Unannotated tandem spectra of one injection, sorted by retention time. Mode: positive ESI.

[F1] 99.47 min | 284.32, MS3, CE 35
S (50-100%): [266.38]
W (0-15%): [67.56, 85.14, 97.44, 109.03, 238.34, 240.25]

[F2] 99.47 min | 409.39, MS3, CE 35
S (50-100%): [353.32]
W (0-15%): [401.41]

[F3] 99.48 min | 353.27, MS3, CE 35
S (50-100%): [335.36]
M (15-50%): [235.19]
W (0-15%): [125.87, 154.62]

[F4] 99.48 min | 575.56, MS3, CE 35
S (50-100%): [263.42, 279.66, 323.45, 359.58, 465.53, 559.78]
M (15-50%): [211.24, 225.17, 237.43, 409.72, 533.73]

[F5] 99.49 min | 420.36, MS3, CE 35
S (50-100%): [266.28]
W (0-15%): [267.44]

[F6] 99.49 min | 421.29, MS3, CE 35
S (50-100%): [267.40]
M (15-50%): [266.40]

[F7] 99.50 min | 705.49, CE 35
S (50-100%): [353.29, 409.46]
M (15-50%): [375.33, 410.53, 605.74]
W (0-15%): [276.33, 319.22, 335.26, 338.27, 351.32, 354.33, 376.37, 393.08, 528.72, 557.80, 564.56, 565.20, 577.26, 579.53, 645.62, 661.65, 669.89, 687.85]

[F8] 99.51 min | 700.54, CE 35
S (50-100%): [351.19, 405.20, 583.58, 590.58, 615.57, 666.71, 682.87, 683.61]
M (15-50%): [237.06, 275.02, 288.08, 317.82, 323.09, 333.21, 335.40, 349.26, 388.92, 407.75, 431.10, 538.47, 559.53, 562.29, 585.33, 587.63, 589.51, 603.41, 613.89, 614.53, 631.66, 638.13, 648.27, 658.89, 665.73, 669.83, 672.68, 684.78]

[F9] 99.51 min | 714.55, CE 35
S (50-100%): [507.58, 547.39]
M (15-50%): [295.19, 353.29, 529.50, 629.52, 647.27, 697.49]
W (0-15%): [246.21, 269.08, 335.32, 351.16, 367.59, 411.65, 423.42, 424.44, 425.59, 433.57, 447.33, 460.64, 489.12, 491.32, 511.51, 513.55, 525.54, 527.58, 565.56, 593.32, 601.49, 611.58, 628.53, 657.61, 660.44, 665.56, 696.68, 698.51]

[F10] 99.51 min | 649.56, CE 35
S (50-100%): [575.54]
M (15-50%): [369.35, 533.36, 593.74]
W (0-15%): [261.10, 283.23, 325.33, 351.18, 358.73, 361.01, 367.66, 389.43, 441.51, 491.63, 518.23, 548.68, 559.40, 592.97, 609.44, 631.69]

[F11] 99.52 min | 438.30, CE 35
S (50-100%): [420.30, 421.31]
M (15-50%): [284.36]
W (0-15%): [267.25, 285.45, 396.35]

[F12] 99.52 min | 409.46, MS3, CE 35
S (50-100%): [353.37]
W (0-15%): [251.16, 354.24]

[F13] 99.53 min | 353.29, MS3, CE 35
S (50-100%): [88.83, 94.54]
M (15-50%): [235.12, 317.46]

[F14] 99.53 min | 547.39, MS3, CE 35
S (50-100%): [529.61]
M (15-50%): [227.34, 233.55, 255.40, 279.01, 289.15, 297.45, 501.51]
W (0-15%): [181.16, 225.25, 243.30, 253.33, 351.45, 415.52, 437.55, 475.60, 490.03]

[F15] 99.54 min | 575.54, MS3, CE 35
S (50-100%): [244.94, 323.19, 341.62, 423.63]
M (15-50%): [225.15, 287.22, 315.64, 407.36, 437.56, 449.45, 491.63, 505.33]
W (0-15%): [267.55, 451.62, 533.58]

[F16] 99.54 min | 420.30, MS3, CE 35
S (50-100%): [266.30]

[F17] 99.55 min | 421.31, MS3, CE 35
S (50-100%): [267.37]
M (15-50%): [266.45]
W (0-15%): [268.00]

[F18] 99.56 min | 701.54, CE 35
S (50-100%): [648.64, 683.67]
M (15-50%): [298.36, 309.20, 335.09, 348.93, 351.23, 389.14, 390.62, 391.40, 475.35, 571.41, 580.55, 601.78, 602.72, 615.29, 616.49, 632.75, 646.24, 657.55, 665.70, 682.68, 684.62]
W (0-15%): [281.14, 283.50, 317.44, 405.41, 410.19, 527.57, 544.35, 557.79, 560.63, 575.63, 590.29, 645.52, 666.48]

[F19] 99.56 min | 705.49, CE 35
S (50-100%): [353.42, 409.48]
M (15-50%): [319.45, 375.28, 410.45, 605.44, 688.68]
W (0-15%): [283.40, 292.74, 313.54, 335.29, 354.23, 367.53, 376.35, 391.74, 393.37, 403.70, 411.53, 448.62, 529.67, 547.38, 548.52, 555.02, 577.65, 578.89, 606.56, 609.51, 621.66, 669.58, 687.60]

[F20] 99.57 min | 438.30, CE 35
S (50-100%): [420.36, 421.39]
M (15-50%): [284.36, 285.46]
W (0-15%): [266.27, 267.40]

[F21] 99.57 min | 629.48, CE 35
S (50-100%): [611.55]
W (0-15%): [239.41, 277.25, 295.49, 351.62, 383.42, 453.54, 489.50, 511.91, 515.46, 529.64, 593.40]

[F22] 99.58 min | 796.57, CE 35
S (50-100%): [778.45]
M (15-50%): [283.57, 426.35, 765.41]
W (0-15%): [281.37, 287.42, 345.07, 351.36, 369.30, 471.61, 477.34, 507.54, 529.47, 554.20, 570.14, 608.30, 610.45, 629.44, 647.74, 674.44, 700.79, 729.59, 733.55, 741.20, 752.75, 760.94, 769.89]

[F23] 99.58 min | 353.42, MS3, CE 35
S (50-100%): [317.59, 335.26]

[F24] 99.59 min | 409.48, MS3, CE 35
S (50-100%): [353.35]
M (15-50%): [354.41]
W (0-15%): [234.98, 309.62]

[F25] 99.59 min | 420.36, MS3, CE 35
S (50-100%): [266.30]

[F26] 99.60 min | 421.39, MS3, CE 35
S (50-100%): [267.37]
W (0-15%): [266.33]

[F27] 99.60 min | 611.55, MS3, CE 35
S (50-100%): [241.29, 501.59, 519.50, 520.87, 555.56, 575.88, 593.66]
M (15-50%): [213.13, 253.45, 271.16, 287.41, 329.42, 381.54, 405.28, 439.51, 450.61, 505.54, 517.89]
W (0-15%): [197.19]

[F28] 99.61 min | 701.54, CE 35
S (50-100%): [351.22, 683.29]
M (15-50%): [269.31, 333.35, 335.66, 391.15, 407.43, 409.39, 419.10, 473.31, 561.41, 571.51, 648.38, 652.50, 685.11]
W (0-15%): [278.32, 279.28, 337.23, 350.39, 353.05, 405.34, 433.15, 448.87, 530.93, 548.42, 572.33, 587.16, 589.74, 594.77, 597.57, 602.68, 615.32, 617.32, 633.57, 645.42, 651.64]

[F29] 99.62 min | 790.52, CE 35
S (50-100%): [632.18, 754.49, 772.50]
M (15-50%): [614.52, 654.60]
W (0-15%): [443.77, 491.44, 522.92, 613.46, 632.86, 672.33, 736.55, 773.41]

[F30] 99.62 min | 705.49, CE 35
S (50-100%): [353.33, 409.34]
M (15-50%): [354.30, 410.36, 605.49]
W (0-15%): [279.22, 283.50, 319.37, 375.50, 391.40, 393.46, 411.52, 504.48, 547.38, 548.67, 557.96, 575.71, 587.64, 606.72, 621.62, 652.98, 687.55, 688.73, 689.63]

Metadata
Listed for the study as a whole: food metagenome, blank sample
Instrument: LTQ-FT (Thermo Fisher Scientific)
Sample: organism: food metagenome; food: Pork hum
Study: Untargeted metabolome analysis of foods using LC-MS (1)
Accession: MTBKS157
